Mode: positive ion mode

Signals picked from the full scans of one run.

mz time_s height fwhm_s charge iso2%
579.570 1009 2.5e1 5 - -
666.671 1009 1.7e1 7 - -
645.611 1009 1.6e1 6 - -
482.480 1009 1.5e1 5 - -
636.646 1010 5.1e1 19 - -
618.596 1010 4.6e1 20 - -
441.310 1010 3.9e1 4 - -
647.631 1010 2.2e1 7 - -
401.940 1010 1.8e1 4 - -
582.591 1010 4.7e1 13 - -
576.543 1010 3.6e1 9 - -
509.482 1010 1.5e1 5 - -
622.633 1011 4.1e1 6 - -
391.285 1011 4.1e1 11 - -
520.483 1011 2.7e1 3 - -
397.295 1011 1.4e1 5 - -
608.611 1011 5.3e1 29 - -
443.337 1011 2.5e1 4 - -
112.089 1011 2.1e1 9 - -
512.525 1011 2.1e1 6 - -
821.556 1011 1.9e1 4 - -
536.515 1012 3.4e1 8 - -
621.437 1012 3.0e1 6 - -
540.552 1012 2.9e1 7 - -
359.238 1012 1.9e1 5 - -
560.515 1012 1.8e1 4 - -
111.021 1012 1.7e1 4 - -
562.528 1012 3.4e1 5 - -
602.572 1012 2.7e1 4 - -
688.665 1012 2.2e1 4 - -
570.480 1012 1.5e1 5 - -
712.674 1012 1.4e1 14 - -
197.978 1012 1.4e1 9 - -
480.454 1012 1.4e1 4 - -
616.580 1013 3.7e1 11 - -
648.651 1013 3.5e1 8 - -
548.511 1013 3.2e1 6 - -
633.601 1013 2.4e1 8 - -
651.658 1013 1.8e1 6 - -
577.555 1013 1.8e1 5 - -
102.089 1013 1.5e1 3 - -
538.533 1013 4.8e1 5 - -
644.615 1013 2.6e1 3 - -
217.109 1013 2.5e1 2 - -
822.528 1013 2.2e1 6 - -
591.565 1013 2.2e1 6 - -
102.127 1013 2.1e1 6 - -
640.564 1013 1.6e1 4 - -
596.603 1014 3.9e1 8 - -
524.513 1014 3.4e1 7 - -
215.125 1014 3.0e1 10 - -
630.584 1014 2.9e1 4 1 -
520.491 1014 2.1e1 4 - -
673.641 1014 1.7e1 9 - -
618.599 1014 4.1e1 6 - -
609.614 1014 3.2e1 3 - -
428.282 1014 1.9e1 3 - -
652.679 1014 1.7e1 6 - -
690.689 1014 1.7e1 8 - -
575.401 1014 1.6e1 3 - -
550.182 1015 5.8e1 5 - -
552.548 1015 5.0e1 17 - -
602.560 1015 3.5e1 16 - -
551.177 1015 2.5e1 5 - -
628.581 1015 2.2e1 4 - -
519.144 1015 2.1e1 4 - -
355.283 1015 2.0e1 11 - -
552.173 1015 1.9e1 4 - -
186.148 1015 1.9e1 8 - -
406.322 1015 1.4e1 5 - -
539.165 1015 5.2e1 5 - -
610.626 1015 3.8e1 9 - -
593.412 1015 2.2e1 7 - -
564.199 1015 2.2e1 3 - -
658.622 1016 3.0e1 4 - -
540.160 1016 2.3e1 4 - -
544.116 1016 2.1e1 5 - -
527.424 1016 1.4e1 9 - -
541.562 1016 1.4e1 5 - -
594.594 1016 5.6e1 14 - -
443.322 1016 3.3e1 4 - -
524.524 1016 3.0e1 10 - -
645.606 1016 1.9e1 6 - -
576.552 1017 3.9e1 8 - -
570.592 1017 2.5e1 3 - -
647.619 1017 2.4e1 6 - -
609.601 1017 2.3e1 5 - -
549.523 1017 2.1e1 11 - -
537.519 1017 1.9e1 6 - -
601.537 1017 1.4e1 5 - -
582.598 1017 4.8e1 8 - -
593.583 1017 3.7e1 22 - -
626.583 1017 1.7e1 3 - -
572.504 1017 1.6e1 5 - -
548.513 1018 3.5e1 3 - -
624.640 1018 3.0e1 7 - -
644.616 1018 2.8e1 4 - -
593.400 1018 2.2e1 6 - -
569.591 1018 1.9e1 3 - -
492.450 1018 1.7e1 3 - -
622.632 1018 4.1e1 5 - -
524.514 1018 3.6e1 3 - -
566.885 1018 1.9e1 7 - -
112.086 1018 1.7e1 11 - -
170.091 1018 1.6e1 6 - -
595.608 1019 3.1e1 5 - -
574.533 1019 2.5e1 4 - -
510.498 1019 2.5e1 4 - -
520.489 1019 2.1e1 3 - -
577.547 1019 2.1e1 7 - -
551.530 1019 2.1e1 12 - -
661.648 1019 1.9e1 8 - -
529.370 1019 1.7e1 7 - -
469.922 1019 2.5e1 7 - -
660.649 1019 2.3e1 5 - -
605.596 1019 2.3e1 4 - -
531.377 1019 2.2e1 4 - -
506.466 1019 2.0e1 4 - -
670.629 1019 1.7e1 3 - -
186.143 1019 1.4e1 4 - -
326.884 1019 1.4e1 7 - -
536.517 1020 4.2e1 7 - -
362.928 1020 3.1e1 3 - -
664.674 1020 2.9e1 7 - -
522.499 1020 2.8e1 7 - -
647.628 1020 2.5e1 5 - -
642.584 1020 1.9e1 4 - -
586.537 1020 1.7e1 4 - -
537.902 1020 1.5e1 7 - -
707.178 1021 4.2e1 3 - -
278.213 1021 3.9e1 2 - -
546.504 1021 1.9e1 4 - -
593.409 1021 4.5e1 8 - -
129.992 1021 3.6e1 6 - -
664.682 1021 2.7e1 3 - -
535.479 1021 2.1e1 4 - -
542.565 1021 1.7e1 6 - -
663.662 1021 1.5e1 6 - -
197.975 1021 1.5e1 7 - -
211.171 1022 3.5e1 5 - -
820.616 1022 2.5e1 3 - -
408.325 1022 6.4e1 5 - -
699.673 1022 5.9e1 4 - -
193.160 1022 5.0e1 4 - -
175.150 1022 3.5e1 4 - -
541.430 1022 1.5e1 5 - -
282.282 1023 6.6e1 4 - -
650.654 1023 6.3e1 7 - -
198.186 1023 4.3e1 3 - -
1034.983 1023 3.4e1 3 - -
531.397 1023 3.1e1 4 - -
221.180 1023 2.5e1 3 - -
170.151 1023 2.0e1 2 - -
594.422 1023 1.7e1 9 - -
173.131 1023 1.5e1 3 - -
700.686 1023 2.4e1 5 - -
927.245 1023 1.7e1 5 - -
547.489 1023 1.5e1 2 - -
610.620 1024 3.8e1 7 - -
515.352 1024 1.6e1 4 - -
637.642 1024 2.7e1 3 - -
559.386 1024 1.8e1 11 - -
625.644 1024 1.5e1 4 - -
648.631 1025 4.6e1 4 - -
588.547 1025 3.3e1 18 - -
662.669 1025 3.1e1 6 - -
600.554 1025 2.8e1 10 - -
689.671 1025 2.5e1 4 - -
591.569 1025 2.1e1 6 - -
103.957 1025 2.1e1 16 - -
661.651 1025 1.7e1 4 - -
657.614 1025 1.4e1 7 - -
144.985 1025 5.5e1 7 - -
487.361 1025 3.1e1 11 - -
581.588 1025 2.4e1 4 - -
651.660 1025 2.4e1 5 - -
496.490 1025 2.3e1 11 - -
631.603 1025 2.1e1 5 - -
550.530 1026 4.6e1 11 - -
664.666 1026 3.7e1 8 - -
215.127 1026 3.0e1 5 - -
563.537 1026 2.3e1 12 - -
656.597 1026 1.9e1 4 - -
485.334 1026 1.7e1 3 - -
102.091 1026 1.6e1 3 - -
273.172 1026 5.5e1 4 - -
634.629 1026 5.5e1 9 - -
536.519 1026 4.7e1 26 - -
560.517 1026 3.0e1 10 - -
593.589 1026 2.6e1 4 - -
611.622 1026 2.4e1 4 - -
575.535 1026 2.0e1 9 - -
484.483 1026 1.6e1 12 - -
643.592 1026 1.6e1 4 - -
102.087 1026 1.6e1 9 - -
530.461 1026 1.5e1 7 - -
568.578 1027 6.1e1 37 1 -
604.579 1027 6.1e1 15 - -
582.595 1027 5.0e1 5 1 -
520.480 1027 2.2e1 5 - -
